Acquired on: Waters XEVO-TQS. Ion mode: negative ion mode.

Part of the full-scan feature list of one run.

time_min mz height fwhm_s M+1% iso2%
13.04 325.345 2.8e6 87 - -
13.04 232.711 2.7e6 18 - -
13.04 252.941 2.4e6 53 - -
13.04 421.432 2.3e6 16 - -
13.09 77.265 3.8e6 119 - -
13.09 421.240 2.8e6 50 - -
13.09 421.176 2.7e6 45 - -
13.09 179.575 2.6e6 34 - -
13.09 253.069 2.1e6 21 - -
13.09 479.939 2.1e6 21 - -
13.13 425.016 2.5e6 29 - -
13.17 283.926 3.8e6 92 - -
13.17 196.668 3.4e6 150 - -
13.17 116.961 2.5e6 21 - -
13.17 293.017 2.5e6 34 - -
13.17 479.555 2.2e6 21 - -
13.17 339.493 2.1e6 21 - -
13.22 180.023 4.7e6 50 - -
13.22 499.015 3.2e6 47 - -
13.22 339.109 3.1e6 182 - -
13.22 398.707 2.9e6 37 - -
13.22 451.582 2.7e6 26 - -
13.22 338.597 2.5e6 16 - -
13.22 232.775 2.4e6 18 - -
13.22 398.899 2.4e6 32 - -
13.22 280.853 2.3e6 32 - -
13.22 477.571 2.2e6 24 - -
13.26 136.104 4.0e6 79 - -
13.26 498.759 2.6e6 40 - -
13.31 264.849 4.4e6 116 - -
13.31 284.054 3.2e6 213 - -
13.31 324.833 2.9e6 213 - -
13.31 270.611 2.5e6 16 - -
13.31 499.079 2.1e6 34 - -
13.35 420.727 3.6e6 50 - -
13.39 172.852 1.0e7 119 - -
13.39 311.005 3.7e6 42 - -
13.39 311.326 3.6e6 111 - -
13.39 236.809 3.2e6 82 - -
13.39 283.798 2.8e6 111 - -
13.39 296.730 2.2e6 24 - -
13.44 265.233 3.0e6 66 - -
13.44 338.725 2.6e6 111 - -
13.48 398.963 3.4e6 32 - -
13.48 180.215 3.2e6 42 - -
13.48 252.685 2.8e6 26 - -
13.48 310.813 2.6e6 45 - -
13.53 254.542 3.4e6 150 - -
13.53 256.911 3.4e6 13 - -
13.53 221.060 2.8e6 53 - -
13.57 498.375 2.8e6 37 - -
13.57 479.619 2.4e6 24 - -
13.57 420.663 2.2e6 95 - -
13.61 196.732 2.7e6 45 - -
13.61 253.261 2.7e6 40 - -
13.61 236.553 2.6e6 18 - -
13.61 154.478 2.6e6 66 - -
13.61 176.822 2.5e6 32 - -
13.70 237.065 3.9e6 24 - -
13.70 151.341 3.8e6 74 - -
13.70 192.827 3.0e6 50 - -
13.70 176.886 2.3e6 108 - -
13.70 220.868 2.3e6 21 - -
13.75 173.300 3.0e6 47 - -
13.75 200.509 2.9e6 58 - -
13.75 252.813 2.9e6 45 - -
13.75 352.744 2.2e6 18 - -
13.75 254.478 2.1e6 32 - -
13.79 236.937 2.7e6 53 - -
13.83 136.104 2.7e6 71 - -
13.83 398.707 2.2e6 24 - -
13.83 240.970 2.2e6 32 - -
13.88 283.862 2.5e6 84 - -
13.88 283.798 2.4e6 21 - -
13.92 264.721 3.0e6 50 - -
13.92 200.445 2.5e6 37 - -
13.92 253.005 2.2e6 111 - -
13.97 420.727 3.5e6 13 - -
13.97 151.405 3.4e6 37 - -
13.97 256.975 3.4e6 40 - -
13.97 256.655 2.6e6 34 - -
13.97 219.907 2.3e6 16 - -
14.01 375.213 2.3e6 16 - -
14.01 270.867 2.2e6 24 - -
14.01 136.168 2.2e6 29 - -
14.10 236.681 2.4e6 50 - -
14.10 217.667 2.2e6 13 - -
14.14 236.745 2.7e6 24 - -
14.14 311.198 2.5e6 53 - -
14.14 374.765 2.4e6 66 - -
14.14 264.913 2.3e6 18 - -
14.18 325.217 3.0e6 58 - -
14.23 299.226 4.1e6 29 - -
14.23 197.116 3.1e6 45 - -
14.23 146.603 2.8e6 55 - -
14.23 293.209 2.6e6 18 - -
14.23 338.917 2.6e6 69 - -
14.23 256.847 2.3e6 97 - -
14.27 397.042 3.3e6 16 - -
14.27 237.129 2.8e6 50 - -
14.32 479.555 2.1e6 18 - -
14.36 256.718 2.2e6 61 - -
14.40 265.169 2.6e6 40 - -
14.40 220.036 2.5e6 45 - -
14.40 155.182 2.4e6 21 - -
14.45 135.975 3.3e6 200 - -
14.45 339.365 2.8e6 32 - -
14.49 218.051 2.8e6 58 - -
14.49 253.197 2.8e6 24 - -
14.49 498.503 2.6e6 82 - -
14.54 180.215 3.6e6 40 - -
14.54 252.813 2.5e6 21 - -
14.54 477.635 2.4e6 45 - -
14.62 151.405 3.0e6 29 - -
14.62 339.109 2.6e6 18 - -
14.62 219.907 2.3e6 26 - -
14.62 293.145 2.1e6 42 - -
14.67 498.375 2.4e6 16 - -
14.67 193.019 2.2e6 32 - -
14.76 255.758 2.6e6 13 - -
